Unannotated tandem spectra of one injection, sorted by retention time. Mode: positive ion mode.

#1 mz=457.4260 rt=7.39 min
124.9941 (28), 128.1468 (27), 141.0915 (43), 147.0639 (39), 153.0517 (47), 155.9760 (32), 163.1409 (32), 171.1196 (37), 187.2123 (27), 211.1108 (41), 212.2054 (38), 217.9468 (26), 229.2124 (100), 230.2090 (28), 231.1491 (25), 273.1805 (32), 313.2653 (36), 369.1803 (34), 374.1648 (40), 395.2991 (38), 455.2711 (28), 455.3136 (26)

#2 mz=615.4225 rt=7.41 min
234.0664 (24), 311.2396 (18), 331.1850 (17), 351.1453 (13), 353.4279 (14), 358.3956 (24), 406.3730 (22), 429.1896 (15), 439.3556 (19), 463.1405 (20), 513.9529 (14), 532.3073 (20), 545.3452 (19), 574.1667 (17), 591.3579 (25), 592.0164 (25), 604.4152 (23), 608.4933 (16), 613.3587 (16), 613.3932 (40), 613.7729 (26), 615.4241 (100)

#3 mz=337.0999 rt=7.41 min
123.1275 (20), 136.0868 (9), 147.1136 (14), 149.8089 (17), 169.0948 (17), 177.1313 (10), 195.9393 (15), 219.0178 (14), 220.9721 (15), 249.2566 (11), 255.2120 (15), 272.8682 (12), 273.1708 (12), 283.8795 (18), 305.1876 (12), 310.7271 (17), 316.0900 (3), 335.1886 (12), 335.2267 (10), 337.1050 (100)

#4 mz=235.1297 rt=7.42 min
109.0239 (42), 233.0802 (51), 235.1283 (100)

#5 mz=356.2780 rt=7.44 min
91.0478 (48), 92.1011 (38), 146.0997 (36), 159.9859 (34), 179.1924 (38), 189.1560 (42), 217.9788 (36), 235.2458 (40), 245.2235 (53), 246.2329 (44), 263.2339 (78), 265.2381 (40), 299.6868 (56), 310.9159 (37), 317.1979 (32), 331.3066 (80), 332.3014 (100), 337.2499 (35), 353.2760 (59), 354.2957 (36), 354.3294 (60), 356.2784 (73)

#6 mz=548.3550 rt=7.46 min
121.0400 (36), 196.1029 (24), 225.0791 (37), 277.1746 (23), 289.1340 (28), 303.1280 (29), 311.2629 (38), 337.1177 (36), 386.2641 (24), 409.2372 (40), 446.7945 (24), 479.2012 (25), 480.2213 (25), 480.3259 (30), 525.2477 (25), 545.3325 (33), 545.3703 (43), 545.8637 (60), 546.0730 (41), 546.3282 (26), 546.3605 (43), 548.3477 (100)

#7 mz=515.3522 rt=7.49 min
137.0959 (50), 191.1098 (39), 191.1456 (36), 217.0567 (48), 265.0724 (34), 311.2595 (36), 323.9504 (32), 374.7759 (44), 377.3427 (43), 395.2147 (42), 397.7035 (33), 398.2713 (45), 448.7783 (34), 455.3036 (33), 480.3347 (42), 482.3105 (35), 482.8061 (55), 496.4019 (37), 498.3774 (55), 499.3686 (32), 512.8055 (43), 513.3560 (100)

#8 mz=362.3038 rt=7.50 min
105.0311 (3), 135.1313 (4), 158.9601 (3), 226.9451 (3), 245.0751 (3), 251.2298 (3), 252.1139 (4), 275.1589 (3), 281.1819 (4), 281.3255 (3), 288.1534 (3), 290.3536 (4), 294.9503 (3), 307.6810 (3), 324.2478 (3), 339.1783 (3), 353.2057 (3), 359.7633 (3), 360.1485 (3), 360.3450 (3), 360.7871 (3), 362.3012 (100)

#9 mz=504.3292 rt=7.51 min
121.0948 (35), 232.9584 (43), 280.2021 (35), 293.1311 (37), 293.1788 (39), 313.1656 (45), 331.6729 (29), 386.1507 (33), 388.1519 (36), 420.1277 (30), 422.2804 (35), 435.1669 (43), 443.3010 (32), 447.2700 (37), 461.2559 (30), 466.2751 (31), 493.7933 (35), 501.2975 (53), 501.4033 (37), 501.8535 (30), 502.3445 (34), 504.3264 (100)

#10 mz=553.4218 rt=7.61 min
78.0541 (7), 139.1123 (6), 181.8237 (6), 191.0275 (6), 193.0825 (8), 205.1153 (7), 247.2240 (8), 253.1773 (6), 255.2241 (8), 271.0131 (6), 277.2049 (8), 299.1928 (100), 300.2010 (26), 301.2072 (14), 313.1802 (8), 317.2085 (8), 328.1522 (7), 345.2504 (7), 490.8220 (7), 512.3105 (6), 530.0537 (6), 551.3615 (20)

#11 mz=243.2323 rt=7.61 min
105.0659 (15), 109.0985 (31), 111.1139 (15), 112.0348 (19), 117.0853 (24), 121.1015 (19), 125.1029 (34), 151.1049 (17), 163.1507 (11), 173.1456 (16), 187.1711 (17), 191.1816 (20), 205.1934 (12), 206.1885 (16), 207.2072 (14), 214.0384 (16), 223.2141 (11), 224.2113 (15), 227.0966 (14), 239.0772 (19), 241.1436 (18), 243.2286 (100)

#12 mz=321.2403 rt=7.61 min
140.8738 (7), 163.8379 (10), 180.0674 (12), 184.8935 (10), 207.1291 (13), 219.2177 (11), 227.8921 (11), 241.1900 (10), 277.2127 (23), 278.2265 (13), 279.9156 (6), 287.7789 (10), 317.7298 (5), 319.1576 (11), 321.2399 (100)

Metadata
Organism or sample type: Homo sapiens
Instrument: maXis
Method: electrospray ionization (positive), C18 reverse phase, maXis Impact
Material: skin swab
Extract: ethanol-water (1:1)
Clinical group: healthy
Project: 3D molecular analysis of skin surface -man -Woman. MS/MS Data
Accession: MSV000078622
